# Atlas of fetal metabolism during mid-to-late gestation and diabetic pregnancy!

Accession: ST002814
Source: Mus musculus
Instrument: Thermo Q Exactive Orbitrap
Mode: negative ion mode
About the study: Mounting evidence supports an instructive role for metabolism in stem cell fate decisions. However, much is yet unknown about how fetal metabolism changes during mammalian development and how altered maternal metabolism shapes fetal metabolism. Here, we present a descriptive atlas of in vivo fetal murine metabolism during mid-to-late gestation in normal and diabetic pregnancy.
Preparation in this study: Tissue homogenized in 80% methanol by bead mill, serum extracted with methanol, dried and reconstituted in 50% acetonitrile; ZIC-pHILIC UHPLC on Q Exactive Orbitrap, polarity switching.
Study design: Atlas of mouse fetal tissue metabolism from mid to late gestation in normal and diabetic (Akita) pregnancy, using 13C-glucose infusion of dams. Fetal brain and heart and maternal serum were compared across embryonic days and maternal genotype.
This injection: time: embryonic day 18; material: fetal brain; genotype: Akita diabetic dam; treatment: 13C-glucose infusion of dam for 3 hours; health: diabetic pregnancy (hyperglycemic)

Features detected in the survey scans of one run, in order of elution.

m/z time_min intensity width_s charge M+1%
380.8219 17.84 2.0e4 45 - -
272.8372 17.84 1.6e4 31 - -
394.8073 17.84 1.2e4 17 - -
298.8761 17.90 3.4e4 35 - -
294.8510 17.90 2.8e4 31 - -
256.8954 17.90 2.1e4 31 - -
324.8555 17.90 2.0e4 21 - -
103.9976 17.90 1.8e4 322 - -
458.7427 17.90 1.5e4 14 - -
306.0758 17.90 1.4e4 225 - -
496.7538 17.90 1.3e4 35 - -
240.8824 17.90 1.3e4 21 - -
296.8487 17.90 1.2e4 21 - -
254.8622 17.96 6.3e4 35 - -
360.8244 17.96 3.7e4 31 - -
376.7988 17.96 3.4e4 35 - -
426.7947 17.96 2.2e4 29 - -
442.7680 17.96 2.1e4 31 - -
266.8923 17.96 1.8e4 28 - -
482.7611 17.96 1.7e4 21 - -
190.8909 17.96 1.4e4 31 - -
365.9660 17.96 1.4e4 35 - -
362.8204 17.96 1.3e4 24 - -
326.8508 18.02 8.6e4 29 - -
210.9253 18.02 5.4e4 39 - -
278.8771 18.02 5.0e4 28 - -
320.8334 18.02 3.0e4 28 - -
364.8479 18.02 1.5e4 28 - -
256.8632 18.02 1.4e4 25 - -
354.8300 18.02 1.2e4 35 - -
222.9100 18.08 4.2e4 25 - -
448.7888 18.08 2.4e4 22 - -
366.8432 18.08 2.4e4 32 - -
282.9027 18.08 2.2e4 43 - -
240.9213 18.08 1.9e4 43 - -
386.8256 18.08 1.7e4 21 - -
280.8749 18.08 1.4e4 28 - -
192.9148 18.08 1.4e4 46 - -
352.8401 18.08 1.4e4 54 - -
338.8441 18.08 1.2e4 25 - -
270.8927 18.14 5.5e4 36 - -
344.8506 18.14 3.1e4 50 - -
250.9182 18.14 2.0e4 36 - -
182.9792 18.14 2.0e4 70 - -
174.9172 18.14 1.5e4 50 - -
196.9312 18.14 1.5e4 36 - -
432.8152 18.14 1.3e4 29 - -
410.8218 18.14 1.3e4 68 - -
292.8744 18.14 1.2e4 64 - -
224.9082 18.14 1.2e4 29 - -
327.9844 18.14 1.2e4 57 - -
244.9053 18.20 1.2e5 43 - -
238.8884 18.20 7.1e4 47 - -
310.8770 18.20 4.5e4 57 - -
304.8600 18.20 2.4e4 50 - -
330.8593 18.20 2.4e4 47 - -
370.8521 18.20 2.2e4 89 - -
350.8694 18.20 1.8e4 68 - -
392.8334 18.20 1.6e4 61 - -
178.9022 18.20 1.6e4 190 - -
240.8892 18.20 1.3e4 39 - -
288.8946 18.26 3.1e4 294 - -
311.1683 18.26 1.8e4 280 - -
322.8706 18.26 1.8e4 43 - -
143.9143 18.26 1.6e4 54 - -
184.9668 18.50 1.1e5 314 - -
183.0277 18.50 7.9e4 25 - -
334.8931 18.50 1.3e4 286 - -
325.1838 18.56 1.6e4 176 - -
228.9315 18.61 8.9e4 196 - -
140.9768 18.61 8.3e4 303 - -
200.9565 18.61 5.7e4 276 - -
123.9451 18.61 2.1e4 89 - -
316.8919 18.61 1.3e4 155 - -
182.9563 18.67 5.3e4 53 - -
294.9030 18.67 2.5e4 131 - -
184.9508 18.67 1.7e4 39 - -
258.9475 18.67 1.4e4 266 - -
182.9925 18.73 4.5e4 43 - -
336.8673 18.73 2.7e4 273 - -
306.8968 18.73 2.2e4 283 - -
312.9013 18.73 2.0e4 238 - -
246.9293 18.80 6.4e4 283 1 14
182.8953 18.80 6.0e4 25 - -
376.8598 18.80 2.9e4 289 - -
154.9460 18.80 2.8e4 68 - -
328.8781 18.80 2.3e4 290 - -
94.9688 18.80 1.6e4 102 - -
296.8813 18.80 1.4e4 81 - -
260.9233 18.80 1.3e4 203 - -
189.9577 18.80 1.3e4 276 - -
171.9592 18.80 1.2e4 200 - -
122.9662 18.85 2.1e5 303 - -
188.9383 18.91 1.5e5 303 - -
206.9488 18.91 5.6e4 242 - -
158.9428 18.91 2.0e4 263 - -
206.9365 18.91 1.8e4 283 - -
224.9149 18.91 1.4e4 176 - -
183.0296 18.97 8.7e4 39 - -
192.9186 19.03 1.3e4 266 - -
118.9502 19.09 1.5e4 245 - -
165.9422 19.15 1.4e4 279 - -
154.9460 19.20 2.5e4 18 - -
185.0249 19.26 2.4e4 42 - -
266.9290 19.26 1.8e4 259 - -
410.8349 19.26 1.5e4 242 - -
394.8590 19.26 1.4e4 285 - -
94.9679 19.26 1.2e4 212 - -
320.8900 19.32 1.5e4 180 - -
194.9514 19.44 1.2e5 279 - -
182.8979 19.50 8.5e4 74 - -
294.9110 19.50 3.8e4 272 - -
184.9515 19.50 1.7e4 53 - -
118.0077 19.50 1.3e4 315 - -
154.9459 19.62 2.2e4 21 - -
182.9997 19.62 1.2e4 63 - -
95.0032 19.68 1.4e4 25 - -
276.9009 19.79 2.1e4 279 - -
318.8571 19.85 1.1e4 124 - -
182.9877 19.91 6.1e4 17 - -
354.8780 19.91 5.5e4 292 - -
160.9636 19.91 2.7e4 276 - -
268.9200 19.97 1.4e4 237 - -
194.9635 20.02 1.9e4 270 - -
182.9462 20.02 1.6e4 221 - -
183.0294 20.14 9.2e4 42 - -
185.0277 20.14 3.0e4 160 - -
94.9819 20.14 1.5e4 21 - -
342.8720 20.14 1.2e4 172 - -
182.8989 20.20 7.6e4 46 - -
254.9305 20.20 2.2e4 259 - -
296.8820 20.38 1.7e4 219 - -
94.9669 20.38 1.3e4 35 - -
178.9745 20.44 3.0e4 280 - -
254.9186 20.49 1.6e5 289 - -
154.9585 20.49 6.5e4 283 - -
176.9409 20.49 2.8e4 269 - -
276.9256 20.49 2.1e4 266 - -
185.0253 20.49 2.1e4 28 - -
76.9900 20.49 2.0e4 290 - -
181.9577 20.49 1.4e4 276 - -
232.9365 20.49 1.4e4 289 - -
252.9433 20.55 3.0e4 279 - -
154.9461 20.55 2.2e4 31 - -
182.9796 20.55 1.6e4 56 - -
120.9710 20.67 1.8e5 499 - -
234.9442 20.67 3.0e4 283 - -
315.8847 20.67 1.9e4 266 - -
182.9908 20.73 7.7e4 35 - -
182.9382 20.73 5.4e4 32 - -
256.8903 20.73 3.0e4 258 - -
292.9159 20.73 2.2e4 252 - -
388.8532 20.73 1.8e4 297 - -
183.0280 20.79 8.6e4 32 - -
96.9587 20.79 1.4e4 356 - -
184.9513 20.84 1.6e4 49 - -
348.8606 20.90 1.7e4 223 - -
234.9320 20.96 2.1e4 292 - -
272.9293 20.96 1.1e4 245 - -
312.9093 21.07 2.4e4 248 - -
255.9181 21.13 1.9e4 279 - -
256.9156 21.13 1.3e4 259 - -
182.8982 21.24 8.2e4 59 - -
94.9546 21.24 1.6e4 48 - -
300.9040 21.24 1.5e4 279 - -
182.9875 21.30 5.4e4 38 - -
154.9710 21.30 4.4e4 269 - -
192.9749 21.30 2.4e4 266 - -
354.9033 21.30 1.2e4 260 - -
232.9489 21.36 2.6e4 245 - -
134.9843 21.42 6.4e4 280 - -
182.8951 21.53 3.9e4 41 - -
133.9838 21.53 1.2e4 153 - -
190.9178 21.71 2.8e4 251 - -
272.9162 21.71 2.2e4 216 - -
75.9932 21.71 1.5e4 321 - -
94.9820 21.76 1.4e4 66 - -
182.9384 21.82 5.4e4 34 - -
212.9495 21.82 3.3e4 262 - -
184.9890 21.82 2.4e4 45 - -
372.8757 21.88 2.5e4 282 - -
173.9690 21.88 1.7e4 269 - -
251.9467 21.94 2.9e4 286 - -
328.8873 21.94 2.0e4 251 - -
208.9529 21.94 1.3e4 266 - -
183.0296 21.99 8.2e4 79 - -
198.9486 21.99 2.0e4 273 - -
284.0482 21.99 1.2e4 244 - -
168.9600 22.05 5.6e4 265 - -
133.0170 22.11 1.7e4 328 - -
290.9273 22.11 1.2e4 255 - -
370.8922 22.17 1.3e4 248 - -
350.8939 22.23 1.7e4 236 - -
243.9800 22.28 3.5e4 349 - -
228.9269 22.28 1.7e4 192 - -
288.0699 22.28 1.7e4 244 - -
174.9733 22.28 1.2e4 254 - -
152.9823 22.34 3.8e4 262 - -
176.9348 22.34 3.3e4 187 - -
184.9513 22.34 1.8e4 62 - -
245.9770 22.46 1.3e4 328 - -
134.9598 22.51 7.6e4 287 - -
188.9534 22.51 3.2e4 247 - -
74.9924 22.57 1.0e5 297 - -
152.9700 22.57 1.5e4 269 - -
140.9643 22.63 1.7e5 279 1 14
182.9383 22.63 5.6e4 17 - -
114.9503 22.63 5.5e4 226 - -
148.9606 22.63 5.4e4 254 - -
132.9830 22.63 4.2e4 233 - -
268.0708 22.63 3.7e4 233 - -
106.0397 22.63 3.4e4 44 - -
172.9756 22.63 3.2e4 244 - -
214.9329 22.63 3.1e4 254 - -
158.9749 22.63 3.0e4 283 - -
109.0394 22.63 2.9e4 96 - -
305.9939 22.63 2.1e4 233 - -
83.0237 22.63 2.0e4 27 - -
238.9480 22.63 2.0e4 261 - -
112.9346 22.63 1.9e4 187 - -
125.0343 22.63 1.8e4 121 - -
174.9401 22.63 1.7e4 226 - -
136.0503 22.63 1.6e4 90 - -
322.8615 22.63 1.4e4 114 - -
134.0347 22.63 1.2e4 38 - -
222.9143 22.69 1.3e5 279 - -
180.9571 22.69 1.1e5 283 - -
288.8862 22.69 2.0e4 38 - -
150.9368 22.69 1.9e4 258 - -
168.9477 22.69 1.5e4 219 - -
134.9806 22.69 1.3e4 181 - -
346.8762 22.69 1.2e4 276 - -
166.9562 22.74 7.2e4 303 - -
162.9592 22.74 3.2e4 30 - -
262.9071 22.74 2.5e4 268 - -
290.0165 22.74 1.7e4 258 - -
115.0500 22.74 1.2e4 436 - -
94.9684 22.80 2.2e4 44 - -
520.8078 22.80 1.2e4 33 - -
372.9140 22.80 1.2e4 310 - -
116.9271 22.86 2.2e5 27 - -
194.9048 22.86 1.9e5 30 - -
314.8855 22.86 9.7e4 292 - -
332.8957 22.86 4.7e4 289 - -
339.1990 22.86 4.5e4 23 1 24
195.9049 22.86 3.7e4 30 - -
312.0106 22.86 3.5e4 40 - -
94.9544 22.86 2.8e4 142 - -
117.9273 22.86 2.2e4 27 - -
361.2596 22.86 1.3e4 30 - -
328.9244 22.91 2.2e5 296 1 15
311.1681 22.91 2.1e5 27 1 19
325.1836 22.91 1.9e5 23 1 22
235.1207 22.91 1.1e5 27 1 15
297.1524 22.91 8.7e4 23 1 16
292.1915 22.91 6.5e4 27 1 24
392.8628 22.91 5.4e4 34 1 23
290.0287 22.91 4.4e4 40 - -
221.1539 22.91 3.8e4 27 - -
276.1963 22.91 2.9e4 23 - -
490.8728 22.91 2.9e4 20 - -
272.0184 22.91 2.6e4 37 - -
253.1440 22.91 2.3e4 20 - -
207.0111 22.91 2.2e4 23 - -
291.1997 22.91 2.0e4 27 - -
235.1331 22.91 1.9e4 23 - -
207.1382 22.91 1.6e4 23 - -
234.1492 22.91 1.4e4 20 - -
199.0061 22.91 1.2e4 20 - -
406.9015 22.96 1.7e5 34 1 23
154.9460 22.96 1.3e5 27 - -
173.9564 22.96 9.9e4 30 1 15
174.9536 22.96 6.9e4 27 - -
134.9718 22.96 4.5e4 55 - -
414.8444 22.96 3.5e4 30 1 25
194.9391 22.96 3.2e4 59 - -
95.0042 22.96 2.8e4 14 - -
485.1328 22.96 2.4e4 24 - -
148.9513 22.96 2.2e4 27 - -
492.8706 22.96 2.2e4 27 - -
488.8760 22.96 2.1e4 13 - -
233.9235 22.96 2.0e4 24 - -
499.1484 22.96 2.0e4 24 - -
377.9822 22.96 1.7e4 30 - -
277.1839 22.96 1.7e4 17 - -
226.1804 22.96 1.5e4 88 - -
155.9457 22.96 1.5e4 30 - -
316.0440 22.96 1.5e4 33 - -
525.9718 22.96 1.4e4 40 - -
94.9817 22.96 1.3e4 58 - -
299.2586 22.96 1.2e4 34 - -
232.9239 23.02 1.4e5 27 - -
235.1808 23.02 8.9e4 24 1 19
189.1306 23.02 5.8e4 20 - -
208.9337 23.02 3.4e4 38 - -
310.9016 23.02 2.7e4 34 - -
105.9346 23.02 2.4e4 63 - -
278.1868 23.02 2.0e4 16 - -
96.9834 23.02 2.0e4 218 - -
167.1178 23.02 1.8e4 34 - -
156.9538 23.02 1.7e4 41 - -
247.1809 23.02 1.7e4 16 - -
388.8911 23.02 1.6e4 30 - -
133.0644 23.02 1.6e4 23 - -
498.8276 23.02 1.6e4 27 - -
160.0754 23.02 1.6e4 27 - -
210.9308 23.02 1.6e4 49 - -
234.9208 23.02 1.5e4 27 - -
313.9304 23.02 1.4e4 45 - -
236.1649 23.02 1.4e4 17 - -
510.8746 23.02 1.2e4 74 - -
292.8908 23.02 1.2e4 45 - -
235.9528 23.08 5.5e4 48 - -
205.1588 23.08 4.2e4 20 - -
272.8828 23.08 3.1e4 37 - -
176.8423 23.08 1.4e4 20 - -
183.0279 23.13 1.1e5 31 - -
248.9726 23.13 4.1e4 17 - -
95.0034 23.13 3.0e4 117 - -
158.9105 23.13 2.8e4 24 - -
160.9103 23.13 2.7e4 28 - -
123.9008 23.13 2.6e4 59 - -
484.8783 23.13 2.3e4 49 - -
163.1115 23.13 2.1e4 14 - -
175.0237 23.13 1.4e4 71 - -
219.2602 23.13 1.2e4 82 - -
174.9459 23.13 1.2e4 52 - -
182.9928 23.19 5.9e4 34 - -
343.0627 23.19 4.7e4 57 - -
182.9279 23.19 2.0e4 53 - -
182.9354 23.25 1.0e5 48 - -
120.0441 23.25 3.6e4 28 - -
184.9321 23.25 3.4e4 62 - -
414.8748 23.25 1.5e4 93 - -
186.5170 23.25 1.3e4 68 - -
411.0889 23.30 7.7e4 64 1 18
184.9863 23.30 3.3e4 53 - -
127.9468 23.30 1.6e4 74 - -
182.9904 23.37 9.2e4 94 - -
94.9891 23.37 2.6e4 53 - -
182.9991 23.37 2.2e4 32 - -
338.8944 23.37 1.5e4 162 - -
140.0105 23.37 1.3e4 147 - -
166.0458 23.37 1.1e4 62 - -
182.8992 23.43 9.7e4 18 - -
184.9370 23.43 5.5e4 176 - -
358.8798 23.43 3.6e4 154 - -
166.0289 23.43 1.6e4 73 - -
165.9980 23.43 1.5e4 29 - -
376.8900 23.43 1.3e4 68 - -
184.9941 23.43 1.2e4 36 - -
436.8565 23.43 1.1e4 126 - -
182.9546 23.49 7.8e4 122 - -
335.9014 23.49 2.6e4 136 - -
186.9324 23.49 2.3e4 165 - -
184.9512 23.55 2.4e4 69 - -
166.0597 23.61 1.4e4 105 - -
114.9349 23.67 4.6e4 144 - -
306.0759 23.67 2.1e4 111 - -
94.9823 23.67 1.4e4 91 - -
200.9108 23.67 1.2e4 115 - -
336.8978 23.73 9.3e4 169 1 25
184.9885 23.73 3.3e4 54 - -
109.9405 23.73 1.2e4 119 - -
320.0616 23.73 1.2e4 68 - -
182.8965 23.79 9.5e4 47 - -
136.9471 23.79 2.3e4 126 - -
166.0302 23.79 2.1e4 47 - -
182.9372 23.85 9.8e4 22 - -
124.0060 23.85 3.2e4 111 - -
94.9693 23.85 2.5e4 51 - -
94.9758 23.85 1.4e4 87 - -
182.9874 23.91 7.9e4 39 - -
396.0248 23.91 3.8e4 137 - -
116.9331 23.91 2.3e4 126 - -
396.8642 23.91 1.1e4 137 - -
167.0526 23.97 1.4e4 87 - -
374.0430 23.97 1.1e4 173 - -
94.9891 24.03 2.6e4 18 - -
398.0203 24.09 1.6e4 105 - -
184.9513 24.15 2.6e4 87 - -
139.9368 24.21 3.4e4 126 - -
94.9829 24.21 1.4e4 29 - -
94.9552 24.27 2.3e4 36 - -
182.9549 24.33 8.1e4 90 - -
184.8927 24.33 3.5e4 123 - -
183.0010 24.33 1.5e4 40 - -
439.8747 24.33 1.3e4 166 - -
480.8637 24.33 1.3e4 174 - -
301.9310 24.45 1.5e4 163 - -
183.0298 24.51 1.1e5 40 - -
440.8713 24.51 2.7e4 134 - -
95.0044 24.51 2.2e4 76 - -
167.0526 24.51 1.7e4 73 - -
184.9669 24.57 5.9e4 72 - -
94.9915 24.57 4.7e4 44 - -
185.0278 24.57 3.7e4 25 - -
302.9274 24.57 3.1e4 148 - -
184.8951 24.57 3.0e4 47 - -
79.9556 24.57 2.4e4 171 - -
